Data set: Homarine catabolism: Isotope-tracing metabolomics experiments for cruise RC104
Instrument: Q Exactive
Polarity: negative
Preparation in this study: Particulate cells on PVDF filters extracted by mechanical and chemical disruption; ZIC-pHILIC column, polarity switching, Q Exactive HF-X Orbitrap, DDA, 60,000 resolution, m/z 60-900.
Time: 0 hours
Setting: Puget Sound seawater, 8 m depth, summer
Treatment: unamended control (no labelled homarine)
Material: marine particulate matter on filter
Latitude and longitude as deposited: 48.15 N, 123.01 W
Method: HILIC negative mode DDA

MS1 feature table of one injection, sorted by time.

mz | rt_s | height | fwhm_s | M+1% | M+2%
157.010 | 1298 | 1.5e4 | 31 | - | -
215.082 | 1299 | 1.8e4 | 54 | - | -
254.913 | 1299 | 1.6e4 | 32 | - | -
212.124 | 1299 | 1.2e4 | 13 | - | -
121.028 | 1301 | 4.0e4 | 8 | - | -
165.018 | 1301 | 1.3e4 | 22 | - | -
256.946 | 1302 | 5.8e4 | 474 | - | -
232.924 | 1302 | 1.8e4 | 39 | - | -
200.953 | 1302 | 1.5e4 | 39 | - | -
356.894 | 1302 | 1.5e4 | 68 | - | -
123.704 | 1302 | 1.2e4 | 16 | - | -
220.916 | 1302 | 1.2e4 | 17 | - | -
266.920 | 1303 | 1.8e4 | 55 | - | -
72.992 | 1305 | 2.1e4 | 43 | - | -
212.026 | 1306 | 1.9e4 | 74 | - | -
231.968 | 1306 | 1.6e4 | 14 | - | -
232.964 | 1306 | 1.3e4 | 16 | - | -
264.943 | 1308 | 1.8e4 | 36 | - | -
220.944 | 1308 | 1.6e4 | 13 | - | -
143.035 | 1309 | 2.1e4 | 17 | - | -
261.913 | 1309 | 1.7e4 | 8 | - | -
239.949 | 1309 | 1.5e4 | 14 | - | -
199.938 | 1309 | 1.3e4 | 15 | - | -
224.935 | 1309 | 1.3e4 | 12 | - | -
165.077 | 1310 | 3.5e4 | 8 | - | -
121.059 | 1310 | 2.1e4 | 9 | - | -
196.062 | 1310 | 2.0e4 | 83 | - | -
88.003 | 1310 | 1.7e4 | 54 | - | -
256.890 | 1310 | 1.6e4 | 19 | - | -
192.077 | 1310 | 1.6e4 | 14 | - | -
163.070 | 1310 | 1.3e4 | 15 | - | -
124.059 | 1310 | 1.2e4 | 10 | - | -
212.133 | 1311 | 3.2e4 | 31 | - | -
257.921 | 1311 | 2.4e4 | 34 | - | -
93.000 | 1311 | 1.2e4 | 12 | - | -
61.115 | 1313 | 7.1e4 | 7 | - | -
169.051 | 1313 | 2.1e4 | 14 | - | -
158.016 | 1314 | 1.3e4 | 16 | - | -
156.040 | 1315 | 1.8e4 | 13 | - | -
182.056 | 1315 | 1.7e4 | 26 | - | -
340.916 | 1315 | 1.3e4 | 92 | - | -
119.043 | 1315 | 1.2e4 | 8 | - | -
105.935 | 1316 | 1.8e4 | 12 | - | -
93.027 | 1316 | 1.6e4 | 10 | - | -
244.925 | 1316 | 1.5e4 | 55 | - | -
142.061 | 1316 | 1.2e4 | 40 | - | -
143.915 | 1316 | 1.2e4 | 13 | - | -
211.279 | 1318 | 4.4e4 | 12 | - | -
153.066 | 1319 | 1.8e4 | 62 | - | -
61.115 | 1320 | 1.8e4 | 12 | - | -
232.964 | 1320 | 1.5e4 | 16 | - | -
211.911 | 1322 | 1.9e4 | 32 | - | -
314.881 | 1322 | 1.6e4 | 50 | - | -
231.968 | 1322 | 1.2e4 | 8 | - | -
96.976 | 1323 | 3.3e4 | 290 | - | -
114.985 | 1323 | 2.1e4 | 67 | - | -
303.904 | 1323 | 1.8e4 | 18 | - | -
212.236 | 1323 | 1.4e4 | 12 | - | -
152.082 | 1323 | 1.3e4 | 38 | - | -
256.236 | 1325 | 1.8e4 | 46 | - | -
199.169 | 1325 | 1.6e4 | 10 | - | -
188.093 | 1325 | 1.4e4 | 10 | - | -
226.073 | 1325 | 1.4e4 | 10 | - | -
254.913 | 1325 | 1.2e4 | 9 | - | -
143.070 | 1325 | 1.2e4 | 17 | - | -
212.131 | 1326 | 3.4e4 | 24 | - | -
265.910 | 1326 | 2.3e4 | 20 | - | -
228.933 | 1326 | 1.7e4 | 16 | - | -
121.028 | 1327 | 3.0e4 | 20 | - | -
274.909 | 1327 | 2.5e4 | 52 | - | -
122.023 | 1327 | 1.9e4 | 29 | - | -
71.013 | 1327 | 1.6e4 | 29 | - | -
112.998 | 1327 | 1.6e4 | 24 | - | -
119.048 | 1327 | 1.5e4 | 19 | - | -
192.088 | 1327 | 1.5e4 | 12 | - | -
146.046 | 1327 | 1.4e4 | 16 | - | -
189.041 | 1327 | 1.3e4 | 11 | - | -
122.054 | 1327 | 1.3e4 | 10 | - | -
126.066 | 1327 | 1.3e4 | 35 | - | -
271.900 | 1327 | 1.3e4 | 17 | - | -
136.978 | 1327 | 1.2e4 | 19 | - | -
158.054 | 1327 | 1.2e4 | 10 | - | -
240.946 | 1329 | 1.8e4 | 47 | - | -
164.057 | 1329 | 1.7e4 | 13 | - | -
185.046 | 1329 | 1.5e4 | 12 | - | -
108.032 | 1329 | 1.3e4 | 17 | - | -
61.036 | 1329 | 2.5e4 | 15 | - | -
107.037 | 1331 | 3.1e4 | 112 | - | -
243.100 | 1331 | 1.9e4 | 29 | - | -
115.006 | 1331 | 1.6e4 | 12 | - | -
218.068 | 1331 | 1.6e4 | 28 | - | -
80.024 | 1331 | 1.5e4 | 13 | - | -
151.070 | 1331 | 1.5e4 | 47 | - | -
122.043 | 1331 | 1.4e4 | 16 | - | -
61.003 | 1331 | 1.4e4 | 17 | - | -
149.082 | 1331 | 1.3e4 | 12 | - | -
158.016 | 1331 | 1.3e4 | 17 | - | -
129.045 | 1331 | 1.2e4 | 23 | - | -
164.065 | 1332 | 2.2e4 | 27 | - | -
230.068 | 1332 | 1.7e4 | 17 | - | -
248.965 | 1332 | 1.6e4 | 49 | - | -
132.039 | 1332 | 1.5e4 | 13 | - | -
246.912 | 1332 | 1.4e4 | 10 | - | -
212.123 | 1332 | 1.3e4 | 26 | - | -
111.038 | 1332 | 1.2e4 | 12 | - | -
61.017 | 1333 | 4.6e4 | 38 | - | -
200.953 | 1333 | 1.5e4 | 35 | - | -
83.993 | 1333 | 1.3e4 | 22 | - | -
227.057 | 1333 | 1.3e4 | 21 | - | -
157.011 | 1335 | 2.0e4 | 54 | - | -
84.044 | 1335 | 2.0e4 | 45 | - | -
274.922 | 1335 | 1.9e4 | 121 | - | -
262.413 | 1335 | 1.2e4 | 21 | - | -
143.035 | 1336 | 2.4e4 | 25 | - | -
180.040 | 1336 | 1.7e4 | 21 | - | -
239.949 | 1338 | 2.0e4 | 17 | - | -
212.927 | 1338 | 1.3e4 | 16 | - | -
212.018 | 1339 | 2.9e4 | 20 | - | -
257.921 | 1339 | 1.7e4 | 21 | - | -
172.070 | 1340 | 1.9e4 | 12 | - | -
262.901 | 1340 | 1.8e4 | 38 | - | -
192.963 | 1340 | 1.7e4 | 49 | - | -
131.043 | 1340 | 1.7e4 | 32 | - | -
194.056 | 1340 | 1.5e4 | 14 | - | -
98.043 | 1340 | 1.2e4 | 7 | - | -
61.115 | 1342 | 7.7e4 | 16 | - | -
61.017 | 1342 | 5.9e4 | 7 | - | -
127.014 | 1342 | 1.8e4 | 27 | - | -
174.965 | 1342 | 1.2e4 | 11 | - | -
124.058 | 1343 | 1.9e4 | 35 | - | -
206.068 | 1343 | 1.8e4 | 12 | - | -
116.019 | 1343 | 1.6e4 | 87 | - | -
241.084 | 1343 | 1.6e4 | 23 | - | -
108.027 | 1343 | 1.5e4 | 29 | - | -
316.894 | 1343 | 1.4e4 | 11 | - | -
256.236 | 1343 | 1.3e4 | 11 | - | -
61.003 | 1344 | 2.0e4 | 64 | - | -
263.911 | 1344 | 1.9e4 | 37 | - | -
105.935 | 1344 | 1.8e4 | 23 | - | -
235.121 | 1344 | 1.5e4 | 8 | - | -
160.948 | 1344 | 1.4e4 | 7 | - | -
216.076 | 1344 | 1.2e4 | 20 | - | -
340.916 | 1346 | 1.3e4 | 8 | - | -
220.944 | 1346 | 1.3e4 | 21 | - | -
231.968 | 1346 | 1.2e4 | 52 | - | -
211.279 | 1347 | 3.8e4 | 16 | - | -
174.973 | 1347 | 3.8e4 | 470 | - | -
265.910 | 1348 | 1.7e4 | 19 | - | -
160.953 | 1348 | 1.5e4 | 30 | - | -
273.925 | 1348 | 1.2e4 | 26 | - | -
356.894 | 1349 | 2.3e4 | 38 | - | -
169.051 | 1349 | 2.1e4 | 25 | - | -
122.966 | 1349 | 2.1e4 | 72 | - | -
61.026 | 1349 | 2.1e4 | 54 | - | -
225.089 | 1349 | 2.1e4 | 65 | - | -
103.998 | 1349 | 1.5e4 | 12 | - | -
163.070 | 1349 | 1.3e4 | 17 | - | -
146.096 | 1351 | 1.8e4 | 94 | - | -
199.170 | 1351 | 1.3e4 | 16 | - | -
94.993 | 1351 | 1.2e4 | 12 | - | -
115.014 | 1352 | 3.4e4 | 8 | - | -
203.928 | 1352 | 2.6e4 | 49 | - | -
137.071 | 1352 | 1.9e4 | 61 | - | -
220.083 | 1352 | 1.9e4 | 46 | - | -
211.062 | 1352 | 1.4e4 | 17 | - | -
245.924 | 1352 | 1.2e4 | 20 | - | -
244.083 | 1352 | 1.2e4 | 8 | - | -
96.027 | 1352 | 1.2e4 | 20 | - | -
198.955 | 1354 | 4.3e4 | 152 | - | -
212.131 | 1354 | 3.5e4 | 33 | - | -
222.929 | 1354 | 3.3e4 | 62 | - | -
164.065 | 1354 | 1.8e4 | 28 | - | -
146.046 | 1354 | 1.8e4 | 27 | - | -
255.100 | 1354 | 1.5e4 | 19 | - | -
180.957 | 1355 | 6.8e4 | 428 | - | -
264.943 | 1355 | 1.8e4 | 35 | - | -
61.017 | 1356 | 6.4e4 | 12 | - | -
76.997 | 1356 | 1.4e4 | 23 | - | -
232.964 | 1356 | 1.3e4 | 20 | - | -
298.903 | 1358 | 2.0e4 | 14 | - | -
322.918 | 1358 | 1.9e4 | 89 | - | -
266.920 | 1358 | 1.2e4 | 26 | - | -
61.115 | 1359 | 8.2e4 | 4 | - | -
116.958 | 1359 | 2.0e4 | 49 | - | -
174.965 | 1359 | 1.3e4 | 9 | - | -
137.054 | 1360 | 3.1e4 | 13 | - | -
80.024 | 1360 | 2.0e4 | 16 | - | -
121.059 | 1360 | 2.0e4 | 44 | - | -
152.082 | 1360 | 2.0e4 | 23 | - | -
149.082 | 1360 | 1.8e4 | 21 | - | -
157.010 | 1360 | 1.6e4 | 16 | - | -
61.004 | 1360 | 1.5e4 | 33 | - | -
126.055 | 1360 | 1.4e4 | 17 | - | -
110.036 | 1360 | 1.3e4 | 8 | - | -
192.077 | 1362 | 1.8e4 | 54 | - | -
239.949 | 1362 | 1.3e4 | 17 | - | -
120.971 | 1363 | 5.8e4 | 192 | - | -
212.874 | 1363 | 4.8e4 | 10 | - | -
211.278 | 1363 | 4.6e4 | 12 | - | -
254.913 | 1363 | 1.2e4 | 22 | - | -
